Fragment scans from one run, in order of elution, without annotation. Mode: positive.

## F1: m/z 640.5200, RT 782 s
624.5172 20
623.5425 7
623.5087 34
579.4877 8
492.4541 3
454.2874 3
419.3242 3
387.3122 6
385.3760 5
372.2441 5
371.2312 30
341.3510 9
341.3346 7
327.1999 6
311.3126 6
309.2097 4
309.1915 4
297.3196 7
283.1786 6
221.1410 11
211.2443 3
177.1226 15
177.1125 33
177.0568 3
176.9792 3
175.1063 4
175.0886 5
169.2001 4
161.1193 5
134.0891 4
133.0875 100
111.1142 6
99.1155 5
89.0584 31
73.0685 5
57.0714 8

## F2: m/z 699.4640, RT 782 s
699.4727 100
692.6284 1
692.1643 1
686.7368 1
686.2991 1
665.2552 1
643.8685 1
638.4053 1
625.2880 1
615.1949 1
580.4548 1
578.9385 1
577.0127 1
555.4628 1
524.9594 1
510.8820 1
489.0750 1
478.7009 1
475.2234 1
471.3079 1
467.2525 1
463.3717 1
417.7921 2
413.2375 1
399.2732 1
328.2102 1
201.1058 1
182.1105 1
157.0845 1

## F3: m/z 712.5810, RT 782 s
672.9750 13
670.9869 100
670.4538 14
669.5393 14
668.5536 17
667.5504 93
667.5275 64
667.4116 30
667.1107 14
651.3290 17
557.3116 17
545.3093 27
492.4292 14
439.1926 15
427.2429 13
420.2979 20
415.2603 42
415.2461 14
386.3676 17
370.4291 14
341.3418 14
317.2097 26
310.1836 18
309.2222 14
264.1976 19
231.1078 16
221.1375 47
177.1054 30
167.1793 14
153.0894 12
134.0899 15
133.0963 26
133.0862 86
117.0980 13
99.1207 13
89.0548 19

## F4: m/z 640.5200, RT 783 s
624.5188 36
623.5176 78
623.4381 5
579.4873 4
385.3849 16
385.3677 12
372.2645 4
372.2300 4
371.2295 29
363.2435 4
341.3421 50
327.2061 8
310.1880 7
298.3233 7
297.3194 15
283.2799 5
283.1924 5
283.1706 5
265.1750 6
253.2850 4
239.1456 6
221.1391 23
221.1312 7
177.1154 62
177.1041 18
169.1958 5
133.0954 24
133.0873 100
133.0807 35
127.1489 10
117.0921 8
117.0850 6
111.1228 4
111.1146 10
89.0657 18
89.0595 41

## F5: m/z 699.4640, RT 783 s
686.3615 39
672.4018 34
663.3705 48
654.4327 82
654.3077 32
646.9348 40
623.1077 32
615.2222 37
574.0972 32
566.3857 34
566.0598 50
558.2802 34
462.5352 39
460.4446 34
426.3259 32
404.1150 53
384.3947 79
380.2645 31
376.1969 50
367.1227 45
342.1853 31
338.0436 100
334.2076 65
319.2733 44
292.2218 31
289.1695 31
149.0972 32
137.0865 39
117.0914 40

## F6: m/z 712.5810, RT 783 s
695.4829 28
669.4550 33
668.5469 100
667.5392 71
645.4950 40
628.2621 16
623.4993 16
567.3306 52
551.4741 20
543.9335 20
542.2368 51
535.4525 19
510.9934 17
496.3339 17
442.8981 16
415.2545 16
371.2200 24
365.8719 30
349.2457 16
341.3508 32
328.1971 16
297.3205 20
266.1628 17
221.1380 16
201.1223 35
197.2261 17
177.1160 16
170.2020 20
161.1308 18
161.1159 32
155.1891 21
133.0867 62
127.1484 16
120.9708 16
103.9329 20
89.0564 25

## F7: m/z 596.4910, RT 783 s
579.5011 13
579.4536 4
491.4343 6
450.2933 4
385.3863 6
385.3706 11
341.3436 6
327.2042 41
284.1899 4
283.1604 4
265.1712 6
253.2829 8
239.1586 4
239.1408 6
221.1398 9
178.1203 12
178.1133 4
177.1220 19
177.1092 18
174.1235 5
169.2085 7
133.0858 100
125.1354 9
117.0966 8
117.0872 5
116.8586 4
113.1317 5
97.1009 9
89.0654 34
89.0591 44
87.0464 4
85.1029 16
77.0324 4
72.0958 5
71.0847 6
69.0711 6

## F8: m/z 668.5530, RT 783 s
633.4257 6
628.4057 7
624.5281 13
624.5095 12
623.5192 42
623.4899 7
547.1218 6
493.4633 7
480.2759 14
386.3813 10
372.2244 7
371.2499 6
371.2385 24
357.0728 8
341.3396 35
302.2012 7
297.3195 12
283.2714 6
253.2884 6
249.1403 7
233.1753 12
221.1366 14
219.1808 13
219.1198 9
209.1358 11
186.1221 6
178.1113 7
177.1293 15
177.1176 19
177.1039 10
133.0880 100
117.1008 17
97.1084 9
89.0617 50
85.1049 9

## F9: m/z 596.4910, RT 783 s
579.4786 11
386.3597 3
385.3810 3
385.3640 5
341.3424 11
328.2013 5
327.2127 6
327.1987 6
283.1807 5
283.1660 2
265.1679 3
239.1494 3
238.1871 4
222.1401 3
221.1382 9
195.1231 6
183.2083 5
178.1184 4
177.1132 24
156.0769 3
155.1879 2
135.0988 3
133.1136 2
133.0870 100
128.1531 3
125.1365 4
117.0842 4
114.1372 3
113.1301 2
111.1156 2
99.1215 2
97.1044 2
89.0634 27
89.0563 17
85.1010 7
73.0668 2

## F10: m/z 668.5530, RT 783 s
639.3845 16
624.5162 62
623.5175 100
623.4927 50
610.2269 16
603.4337 15
594.8062 35
587.4377 19
585.2273 18
584.2349 16
558.3054 14
549.3746 16
477.3543 22
456.3344 18
450.2877 16
409.3098 17
371.2332 38
364.2247 14
357.2361 23
320.1454 61
309.1713 31
297.3179 16
283.1796 19
229.1566 22
222.1540 23
203.1794 23
199.1478 16
178.1145 27
177.1110 42
175.1380 15
135.1045 18
133.0824 67
123.1209 19
97.1029 13
89.0613 27
71.0869 31

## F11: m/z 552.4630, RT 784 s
535.4609 14
491.4270 4
447.3914 3
379.2601 3
352.1595 4
341.3529 9
341.3292 4
299.2899 3
298.3231 5
284.1779 7
283.1911 5
283.1770 23
257.1727 5
253.2911 11
253.1759 3
239.1539 8
221.1438 10
197.2239 3
195.1290 14
177.1171 33
177.1098 16
155.1864 3
141.1645 8
133.0863 100
117.0889 6
113.1377 6
113.1301 9
100.1257 6
99.1159 3
97.1003 5
90.0600 3
89.0602 48
85.1022 4
83.0917 3
73.0680 6
71.0855 3

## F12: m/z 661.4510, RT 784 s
661.4542 100
650.3802 3
640.7408 3
619.4265 3
613.8378 3
575.2596 3
552.2646 2
539.7313 3
529.2285 3
519.6755 3
519.4795 8
505.3310 2
493.3770 2
489.3544 6
457.3489 2
446.2910 3
401.7792 6
354.2993 3
327.2087 4
298.1460 4
288.1997 6
283.0487 2
268.1748 2
263.1802 3
221.1492 2
219.1804 4
217.1167 3
127.0870 3
109.0687 3

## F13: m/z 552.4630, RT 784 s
536.4613 7
535.4611 24
496.2127 3
493.2717 3
461.3503 3
447.4080 3
434.1695 4
423.3375 3
386.3842 4
341.3454 13
329.3077 4
283.1763 51
253.2900 3
239.1497 12
195.1326 7
195.1198 5
184.2171 3
179.1760 3
179.1230 3
177.1166 10
177.1091 21
169.1995 3
158.0858 3
135.1018 3
134.0928 10
133.0927 48
133.0843 100
113.1363 3
111.1210 2
99.1078 3
95.0799 2
90.0622 6
89.0592 49
85.1012 6
71.0865 15
57.0686 4

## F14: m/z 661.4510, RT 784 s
661.4609 100
658.4369 3
644.4706 4
642.4893 7
628.4138 3
620.4234 2
612.9274 2
607.4017 3
598.3566 5
573.3912 3
558.4919 10
547.3442 3
487.1645 2
424.2803 3
407.3186 3
395.1436 4
352.1584 3
327.2335 3
310.2277 4
293.2183 5
289.1817 3
208.1365 3
146.1010 3
137.0981 3

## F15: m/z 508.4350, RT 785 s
467.3701 8
448.3629 4
427.2206 4
424.2128 4
397.3091 4
385.4000 8
377.2269 5
311.1674 4
289.1688 5
261.2329 4
240.1361 4
239.1473 24
224.1319 4
216.1698 4
178.1122 3
177.1231 11
177.1132 18
170.0930 3
151.0987 11
141.1651 15
135.1102 5
134.0945 4
134.0858 5
133.0894 97
129.0616 5
117.0892 3
113.1328 7
109.0637 3
99.1183 4
97.1048 5
89.0613 100
85.1033 10
85.0960 5
83.0876 7
71.0891 6
57.0344 4

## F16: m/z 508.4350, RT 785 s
491.4192 7
467.3498 6
449.3372 4
445.3192 3
427.2435 3
407.2075 5
358.7198 3
356.2934 3
329.9973 3
302.1331 4
241.2507 3
240.1582 8
239.1506 37
195.1210 6
181.1948 3
177.1103 14
177.1024 3
169.2014 5
134.0975 6
133.0976 13
133.0873 100
131.0678 3
127.1460 3
99.1230 3
99.1181 3
90.0706 4
89.0653 21
89.0601 20
89.0548 16
87.0416 3
85.1027 3
85.0995 5
83.0902 6
73.0682 3
71.0877 3
57.0679 3

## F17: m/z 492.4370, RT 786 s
457.3591 23
452.3589 39
451.3892 48
451.3004 43
448.4062 56
447.4063 33
445.3503 21
381.0083 15
367.1982 21
360.1633 38
349.6698 29
348.2201 28
342.3402 22
328.8182 22
303.3166 28
269.0819 17
224.9419 32
212.1017 19
202.1168 15
201.1692 20
195.1237 20
179.1125 18
177.1159 76
159.0446 15
151.0990 23
143.0774 17
134.0931 21
133.0832 34
121.1009 17
118.0911 22
116.0536 23
89.0611 100
86.1047 20
84.0877 15
71.0846 16

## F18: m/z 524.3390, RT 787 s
508.1945 53
497.2217 53
484.3837 45
442.3077 53
317.2552 55
311.1800 55
297.2018 55
296.2695 68
251.1238 68
248.0974 65
231.0421 55
221.1464 100
111.1176 55

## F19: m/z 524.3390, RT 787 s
517.7736 38
516.9961 100
506.3237 35
506.2709 30
488.4510 86
488.3922 29
484.3831 33
483.2809 58
479.2857 55
422.8920 42
409.3113 44
394.9868 33
376.1860 44
375.4555 41
342.0743 35
338.3235 36
333.0662 27
321.2745 33
313.1869 45
292.2439 41
281.1388 42
261.9693 29
187.0737 29
133.0926 97

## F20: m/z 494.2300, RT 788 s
476.2364 9
453.3141 10
439.2088 9
436.1198 8
413.2820 46
412.2872 100
412.2717 28
409.2392 8
368.2894 19
337.1412 8
317.1661 9
273.0710 17
245.8580 20
245.0831 9
224.9467 39
224.9341 12
171.1187 12
126.1410 10
123.0779 19
121.1051 8
83.0882 9

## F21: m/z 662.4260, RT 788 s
662.4356 100
641.9223 2
632.4088 3
628.3989 2
618.4333 3
572.3805 2
551.3798 2
551.3435 2
551.3184 4
514.6001 2
509.1071 5
495.2841 8
419.2303 2
321.1586 3
314.2876 2
277.2139 3
270.2549 3
202.1594 2
176.1035 2
117.1019 2
117.0956 2

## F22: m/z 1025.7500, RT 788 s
1025.7379 100
1008.6489 4
1006.7501 2
985.4784 3
939.4646 2
765.8965 3
742.7287 2
720.3781 4
711.1896 2
699.4349 3
601.2006 2
577.2322 2
560.3138 2
557.1510 2
463.8020 2
333.1988 2
295.1003 2
259.0490 2

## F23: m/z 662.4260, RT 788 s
662.4279 100
649.6935 3
628.1425 2
621.4447 2
621.3275 3
616.4308 2
607.4017 3
577.3698 2
551.3205 5
549.3618 2
495.2745 4
465.3194 3
427.5070 3
399.9386 3
333.2431 3
258.8383 3
193.1320 3
192.9103 2
191.1350 3
149.0250 3

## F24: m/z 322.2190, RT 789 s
322.2212 42
307.2402 100
307.1975 34
281.0844 66
281.0513 75
277.2432 53
265.0247 36
251.0827 34
250.1607 40
248.2292 38
241.1713 62
239.0631 43
229.0552 42
206.1547 36
204.0616 43
198.1284 34
191.0819 83
180.1380 42
180.1074 38
177.0806 40
167.1193 34
132.0840 36
130.0392 36
121.0601 34
91.0533 38

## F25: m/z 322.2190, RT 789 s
322.2158 50
295.1607 56
294.2183 61
294.1906 53
286.0356 56
282.0565 100
280.1635 53
279.0835 50
277.1693 58
264.1816 58
237.1572 64
229.0497 56
208.1170 69
208.0653 61
180.0818 50
146.9919 67
133.1060 56
126.0925 69

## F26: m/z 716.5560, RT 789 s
716.5541 9
700.5004 7
700.2837 8
672.4462 5
608.8499 13
601.1988 6
572.3597 15
555.5218 31
554.5339 18
554.5106 67
554.4337 5
544.3829 10
537.5073 51
536.5211 89
536.4983 100
527.2008 9
519.5091 5
519.2241 8
516.2189 5
503.3078 6
385.1777 5
326.1721 5
317.2233 5
292.2827 7
272.2668 5
272.2564 6
269.2045 5
264.2779 15
247.2014 5
233.1162 6
193.1642 5
135.1086 5

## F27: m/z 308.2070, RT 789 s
267.1600 53
264.2279 66
235.1355 61
235.0978 50
217.1834 47
209.0869 92
195.0936 53
192.1022 68
184.1664 61
177.0957 100
150.0933 68
145.0827 47
139.0353 63
137.0600 89
105.0313 61
91.0538 63
80.9770 55
79.0535 76

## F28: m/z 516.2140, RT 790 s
506.7126 41
500.2188 43
498.2445 62
481.4186 34
476.2208 41
475.1982 33
458.9589 71
454.2619 100
452.4259 41
446.2749 38
445.4228 33
435.2689 31
434.2704 72
396.9924 60
376.0961 31
375.4000 83
361.4405 33
356.3551 74
343.0272 31
322.0767 34
301.7733 34
201.9733 31
193.0861 41
177.0190 45
169.1213 41
167.1092 41
157.1006 45
148.9278 98
148.9193 36
133.0834 34
95.0840 50

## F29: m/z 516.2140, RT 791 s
499.2621 15
498.2386 31
498.2121 10
476.2132 56
475.2928 22
471.2214 11
458.3925 15
457.1958 12
454.2546 63
434.2735 10
418.0666 10
414.0934 10
397.2563 10
389.1896 13
370.6656 13
353.3182 12
318.1355 18
290.1638 16
262.1558 13
252.1932 11
245.0034 11
215.1239 10
197.0011 12
149.0509 10
148.9246 100
138.0972 14

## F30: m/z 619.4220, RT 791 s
601.5121 62
601.4263 29
584.2928 29
559.2980 46
552.0043 62
546.3964 100
519.2294 29
510.3275 31
509.3974 38
489.3567 41
481.3692 41
409.7693 33
353.1680 33
349.2138 29
300.0279 41
210.1040 29
202.1555 31
196.1337 49
123.0822 33

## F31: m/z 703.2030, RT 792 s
658.3488 9
524.5094 6
503.1258 6
446.1318 24
446.1129 12
445.1328 6
445.1180 13
432.0931 7
431.0888 9
430.1164 10
430.0933 83
429.0942 48
373.1205 13
373.0982 18
372.1248 6
372.1044 43
371.1230 30
371.1013 77
357.0736 40
356.0726 100
355.0816 40
355.0691 49
343.0174 15
342.0204 29
342.0047 8
341.0221 33
298.0908 6
298.0797 18
297.0914 29
282.0554 17
281.0548 27
266.9987 9
224.0701 26
223.0725 17
223.0633 46
221.1000 15

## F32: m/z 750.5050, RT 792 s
750.5128 100
737.5173 5
697.5596 3
687.2211 7
647.5055 6
630.5513 3
585.0150 3
578.8489 3
550.3861 3
534.3884 3
494.3569 5
482.3056 3
454.2703 23
431.2982 4
401.4477 4
397.2802 3
369.2561 6
358.2277 3
279.0812 4
175.1341 7
171.1507 4
152.0600 4
130.0975 3
117.0943 8
115.0722 3
60.0596 4

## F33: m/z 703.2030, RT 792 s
509.1731 4
447.1339 5
446.1333 4
446.1211 9
445.1178 15
431.0852 25
430.0871 43
429.1054 12
429.0855 24
373.1057 42
372.1054 52
371.1053 39
371.0942 18
357.0746 29
356.0725 79
355.0710 100
343.0336 12
343.0154 3
342.0237 33
341.0198 21
298.0911 11
297.0874 12
283.0555 4
282.0693 10
282.0555 16
281.0611 7
281.0485 8
266.9991 9
225.0719 3
225.0587 7
224.0659 5
223.0764 5
223.0649 31
222.0842 3
221.0887 2
149.0465 8

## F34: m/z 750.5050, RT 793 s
750.5052 100
732.3082 5
713.3916 4
704.4422 8
669.3287 6
668.9394 5
663.5588 11
663.4416 7
648.3784 8
614.3431 4
593.2438 5
582.9363 6
579.4603 5
503.3109 5
443.3244 5
433.3177 5
356.2899 8
305.2594 5
271.1678 5
215.1438 4
157.0905 5
130.0968 4
125.0927 4
123.0761 5
101.0581 9
91.0566 6
89.0637 6

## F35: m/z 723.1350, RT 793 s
723.1442 100
639.1449 3
633.4952 3
625.4769 4
601.4094 3
557.3643 3
551.4510 3
513.9070 5
512.6765 3
494.2491 3
455.3693 4
411.3135 4
407.3066 3
353.2079 5
214.0136 4
175.1386 5
175.1312 4
161.1311 3
143.1114 10
83.0888 3
82.0681 3

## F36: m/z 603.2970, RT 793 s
559.4441 60
558.4529 36
556.3593 44
523.3768 36
521.8712 67
519.4545 35
515.4896 35
506.2891 44
467.4863 40
424.1531 38
404.2753 35
351.1699 100
344.0461 36
265.2535 38
265.1857 33
250.0830 35
241.2216 44
151.1430 33
147.0807 33
97.1042 42

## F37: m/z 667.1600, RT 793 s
650.3243 8
586.1753 6
559.4858 8
555.2532 6
479.2887 7
431.2461 6
430.0984 6
430.0836 20
429.3453 8
429.1008 82
429.0697 10
424.1761 8
422.2590 5
400.9745 5
371.1105 9
371.0969 5
356.0809 5
356.0701 5
355.0702 27
342.0201 18
341.0208 100
327.2440 5
323.2509 6
287.9841 9
277.9874 6
267.9947 7
267.0022 7
266.9929 5
222.0983 6
221.0828 22
208.0283 7
207.0325 5
189.1207 6
161.1346 6
147.0680 6
112.0804 6

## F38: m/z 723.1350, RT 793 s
723.1442 100
680.3448 4
677.4163 13
668.4833 5
663.3165 3
639.3192 3
635.2122 4
609.7878 5
601.3613 10
599.4642 3
557.4327 4
507.3599 4
489.3538 10
465.3410 3
463.2220 3
461.7990 5
401.3098 4
367.2633 4
359.1504 3
309.1287 4
305.2480 4
252.2084 4
213.1124 4
195.1465 3
185.1155 5
175.1330 4
169.0853 5
159.0661 4
152.1046 4
149.0963 4
138.0923 4
117.1002 10
117.0902 7
101.0991 5

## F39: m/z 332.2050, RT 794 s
315.1944 42
303.1895 40
289.1741 40
277.1501 40
262.1890 40
262.1613 42
252.1851 60
251.9594 49
247.1366 40
246.1267 58
195.1067 100
182.0640 40
145.0227 47
128.1192 67
93.0697 40

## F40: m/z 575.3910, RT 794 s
573.3315 97
559.4299 87
535.2182 63
517.2485 100
517.2216 53
516.2266 55
470.2073 50
450.3500 50
431.4519 68
380.7434 50
339.1069 66
316.0842 66
255.1418 55
135.0717 63
109.0657 53

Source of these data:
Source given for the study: cover crops
Study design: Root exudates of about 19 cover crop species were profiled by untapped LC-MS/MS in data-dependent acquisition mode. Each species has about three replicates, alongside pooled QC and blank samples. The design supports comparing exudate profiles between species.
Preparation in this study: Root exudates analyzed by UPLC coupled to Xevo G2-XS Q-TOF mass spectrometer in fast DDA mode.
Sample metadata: material: root exudate
Title: CoverCrop RootExudates LCMS/MS DDA
